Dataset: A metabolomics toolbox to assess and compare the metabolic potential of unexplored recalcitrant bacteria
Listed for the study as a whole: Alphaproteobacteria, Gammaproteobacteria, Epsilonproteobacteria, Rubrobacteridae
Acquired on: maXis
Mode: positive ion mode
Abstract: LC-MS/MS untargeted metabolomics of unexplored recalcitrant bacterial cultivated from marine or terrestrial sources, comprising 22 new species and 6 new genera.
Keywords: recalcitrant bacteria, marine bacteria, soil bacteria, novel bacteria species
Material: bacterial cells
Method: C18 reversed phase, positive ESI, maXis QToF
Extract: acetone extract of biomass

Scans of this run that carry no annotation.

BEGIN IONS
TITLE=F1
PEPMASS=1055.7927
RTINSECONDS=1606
771.521 23
773.542 20
1055.794 999
END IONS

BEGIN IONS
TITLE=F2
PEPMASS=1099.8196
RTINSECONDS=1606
226.952 22
815.551 37
817.564 43
818.567 26
1099.818 999
END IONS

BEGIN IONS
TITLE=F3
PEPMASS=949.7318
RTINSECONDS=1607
949.313 42
949.644 32
949.732 999
949.986 27
END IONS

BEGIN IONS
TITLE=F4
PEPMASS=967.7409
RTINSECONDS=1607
226.952 11
965.719 8
967.741 999
END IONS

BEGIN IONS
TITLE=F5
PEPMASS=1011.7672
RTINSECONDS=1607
90.977 14
129.988 9
158.964 8
226.952 9
469.924 9
727.497 13
729.511 11
1011.767 999
END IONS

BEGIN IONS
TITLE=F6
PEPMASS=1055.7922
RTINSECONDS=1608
771.524 17
773.536 22
774.540 13
1055.794 999
END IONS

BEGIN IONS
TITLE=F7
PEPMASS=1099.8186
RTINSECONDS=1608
815.548 29
816.553 15
817.563 28
818.565 14
1099.818 999
END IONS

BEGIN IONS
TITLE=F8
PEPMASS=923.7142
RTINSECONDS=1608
226.951 37
923.714 999
END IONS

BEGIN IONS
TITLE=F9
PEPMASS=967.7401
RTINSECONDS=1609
226.951 10
967.741 999
END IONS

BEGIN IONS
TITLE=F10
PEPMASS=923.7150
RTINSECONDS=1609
226.951 25
923.715 999
END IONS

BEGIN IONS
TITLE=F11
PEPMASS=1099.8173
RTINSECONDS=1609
815.543 25
817.562 37
818.566 28
1099.818 999
END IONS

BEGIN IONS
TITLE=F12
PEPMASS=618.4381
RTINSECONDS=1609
583.420 42
583.918 51
618.439 999
END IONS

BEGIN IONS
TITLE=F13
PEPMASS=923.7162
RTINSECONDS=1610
90.977 12
226.951 25
923.715 999
END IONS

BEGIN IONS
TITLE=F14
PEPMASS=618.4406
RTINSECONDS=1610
583.418 52
583.920 33
618.439 999
END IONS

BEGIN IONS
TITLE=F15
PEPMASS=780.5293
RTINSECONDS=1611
226.951 24
309.280 35
741.498 41
745.508 42
746.007 50
780.528 999
END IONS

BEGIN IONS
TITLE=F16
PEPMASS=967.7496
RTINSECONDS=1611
967.741 999
END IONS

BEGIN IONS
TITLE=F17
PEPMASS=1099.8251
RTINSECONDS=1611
226.952 20
815.545 36
817.562 49
818.568 19
1099.818 999
END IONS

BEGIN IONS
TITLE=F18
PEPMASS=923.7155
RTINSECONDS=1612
90.977 12
226.953 22
362.927 10
923.716 999
END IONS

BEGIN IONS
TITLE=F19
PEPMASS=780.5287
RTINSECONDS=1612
226.951 15
309.280 46
310.282 14
741.498 17
745.509 11
746.009 11
778.050 10
780.529 999
END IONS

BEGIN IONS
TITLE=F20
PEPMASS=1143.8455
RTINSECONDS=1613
226.952 28
859.576 31
861.594 32
1143.847 999
END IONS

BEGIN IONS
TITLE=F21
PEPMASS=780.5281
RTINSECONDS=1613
265.963 7
309.279 54
310.284 10
741.496 14
745.503 7
778.052 9
778.550 8
780.528 999
END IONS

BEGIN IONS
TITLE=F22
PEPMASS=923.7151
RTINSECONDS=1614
226.952 15
362.927 13
923.716 999
END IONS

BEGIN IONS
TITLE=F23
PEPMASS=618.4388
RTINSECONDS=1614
226.952 30
583.418 39
583.919 44
618.439 999
END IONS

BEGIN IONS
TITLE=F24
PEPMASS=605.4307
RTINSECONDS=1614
90.977 33
129.989 36
226.952 64
265.963 104
605.431 999
END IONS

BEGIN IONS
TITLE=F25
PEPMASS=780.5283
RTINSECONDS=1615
309.280 59
310.283 15
741.497 5
778.048 8
778.550 8
780.529 999
END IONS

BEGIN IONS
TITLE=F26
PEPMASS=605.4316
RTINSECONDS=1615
90.976 27
129.988 22
226.952 59
265.962 97
603.407 16
605.430 999
END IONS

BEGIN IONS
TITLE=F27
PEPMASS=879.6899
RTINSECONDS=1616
90.976 68
129.987 36
226.951 98
265.961 61
362.926 44
430.916 38
780.526 80
781.029 57
781.527 38
879.687 999
END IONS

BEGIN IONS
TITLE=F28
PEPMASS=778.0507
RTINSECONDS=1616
67.054 42
69.069 58
83.085 50
226.952 77
309.279 999
310.282 181
775.511 47
778.052 134
END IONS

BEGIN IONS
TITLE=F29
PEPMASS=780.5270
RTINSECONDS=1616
309.280 68
310.283 20
778.053 7
778.551 7
780.528 999
END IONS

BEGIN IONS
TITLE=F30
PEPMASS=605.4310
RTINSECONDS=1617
90.977 15
129.987 19
226.952 36
265.963 53
605.431 999
END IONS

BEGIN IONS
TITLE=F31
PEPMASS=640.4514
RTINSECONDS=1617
605.433 60
605.937 45
606.435 19
640.453 999
END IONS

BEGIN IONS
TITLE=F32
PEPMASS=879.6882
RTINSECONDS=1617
90.976 54
226.951 65
265.963 27
362.927 26
401.938 32
469.925 32
780.530 66
781.032 68
781.535 26
879.690 999
END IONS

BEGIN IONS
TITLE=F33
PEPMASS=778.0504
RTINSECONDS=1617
69.070 48
83.085 66
95.086 33
97.102 33
226.952 88
265.963 34
271.151 33
309.280 999
310.283 237
640.454 47
640.954 36
776.011 40
778.053 132
END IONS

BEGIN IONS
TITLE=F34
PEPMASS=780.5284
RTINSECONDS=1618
309.280 61
310.283 17
741.499 5
778.051 7
778.552 6
780.529 999
END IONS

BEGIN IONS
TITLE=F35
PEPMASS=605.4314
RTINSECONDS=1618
90.976 12
129.988 12
226.952 33
265.963 50
603.406 8
605.431 999
END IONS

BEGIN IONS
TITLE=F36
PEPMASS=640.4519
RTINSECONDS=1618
605.431 53
605.934 37
606.433 22
640.452 999
END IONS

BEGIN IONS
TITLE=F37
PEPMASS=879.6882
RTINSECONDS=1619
90.977 53
129.986 17
226.952 48
265.963 26
362.927 37
780.528 75
781.032 58
781.528 19
879.689 999
END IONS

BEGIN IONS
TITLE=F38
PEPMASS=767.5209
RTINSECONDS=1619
90.976 69
226.952 95
294.939 24
309.279 31
362.927 66
430.914 41
750.505 23
750.757 19
751.001 34
751.255 20
765.539 35
767.521 999
END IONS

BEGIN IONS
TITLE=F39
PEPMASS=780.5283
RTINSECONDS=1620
309.280 67
310.282 17
778.052 5
778.552 6
780.529 999
END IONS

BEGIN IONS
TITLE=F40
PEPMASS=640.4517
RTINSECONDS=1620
605.431 42
605.934 24
606.432 9
640.452 999
END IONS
